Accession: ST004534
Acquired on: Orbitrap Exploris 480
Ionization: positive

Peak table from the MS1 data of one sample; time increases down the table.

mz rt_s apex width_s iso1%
636.554 66 1.3e5 9 -
643.490 66 1.3e5 9 -
621.366 66 1.2e5 9 -
626.920 66 1.1e5 7 -
631.114 66 8.9e4 9 -
621.164 67 1.9e5 9 -
634.582 67 1.8e5 9 -
604.264 67 1.7e5 8 -
602.389 67 1.5e5 9 -
612.472 67 1.4e5 9 -
613.207 67 1.3e5 9 -
618.291 67 1.3e5 9 -
617.933 67 1.1e5 8 -
621.420 67 1.1e5 7 -
638.479 67 1.6e5 9 -
626.393 67 1.1e5 6 -
639.019 67 1.1e5 9 -
628.403 67 8.9e4 9 -
639.572 68 1.9e5 9 -
646.257 68 1.6e5 9 -
647.308 68 1.6e5 9 -
622.365 68 1.2e5 9 -
623.869 68 1.0e5 9 -
604.406 69 1.9e5 9 -
627.218 69 1.9e5 9 -
648.629 69 1.8e5 9 -
605.233 69 1.4e5 9 -
638.538 69 1.2e5 9 -
623.306 69 9.2e4 9 -
621.505 70 1.5e5 3 -
604.351 70 1.1e5 7 -
638.645 70 2.0e5 9 -
619.635 70 1.7e5 9 -
637.535 70 1.6e5 9 -
631.607 70 1.5e5 9 -
621.479 70 1.4e5 9 -
649.496 70 9.6e4 6 -
648.347 71 2.0e5 9 -
641.233 71 1.9e5 9 -
641.621 71 1.7e5 9 -
615.605 71 1.5e5 9 -
618.423 71 1.1e5 4 -
626.636 71 8.2e4 4 -
658.475 76 1.8e5 8 -
651.473 77 2.0e5 5 -
699.573 78 1.9e5 6 -
717.368 83 1.9e5 9 -
714.538 83 1.8e5 9 -
717.419 83 1.4e5 9 -
733.518 83 1.0e5 9 -
728.556 84 1.9e5 9 -
705.418 84 1.1e5 9 -
747.641 84 1.0e5 9 -
746.848 84 9.3e4 9 -
745.555 84 8.2e4 9 -
724.607 84 7.4e4 9 -
700.607 84 7.3e4 6 -
727.660 85 1.8e5 9 -
735.990 85 1.7e5 9 -
746.356 85 1.4e5 9 -
715.622 85 1.3e5 9 -
743.541 85 1.3e5 9 -
735.441 85 1.3e5 9 52
738.588 85 1.2e5 9 -
703.474 85 1.2e5 9 73
706.675 85 1.1e5 9 -
720.686 85 1.1e5 9 -
745.672 85 1.1e5 9 -
723.335 85 1.0e5 9 -
730.100 85 8.9e4 9 -
731.541 85 7.8e4 9 -
718.020 85 7.8e4 9 -
728.691 85 7.6e4 4 -
713.334 85 7.0e4 5 -
723.701 85 6.7e4 9 -
715.515 85 6.1e4 4 -
714.624 85 5.9e4 7 -
746.375 85 1.9e5 9 29
706.626 85 1.7e5 9 66
724.496 85 1.5e5 9 -
705.674 85 1.5e5 9 -
711.381 85 1.4e5 9 -
707.581 85 1.4e5 9 -
706.067 85 1.1e5 9 -
749.586 85 1.1e5 9 -
732.269 85 1.1e5 9 -
723.430 85 1.1e5 8 -
716.927 85 1.1e5 9 -
731.495 85 1.0e5 9 -
703.660 85 1.0e5 9 -
702.673 85 7.0e4 9 -
719.818 85 6.3e4 8 -
734.990 86 1.3e5 9 -
720.082 86 1.2e5 9 -
732.081 86 1.2e5 9 -
716.438 86 1.1e5 9 -
719.464 86 1.1e5 9 -
747.533 86 1.0e5 9 -
718.335 86 8.2e4 9 -
713.972 86 7.7e4 5 -
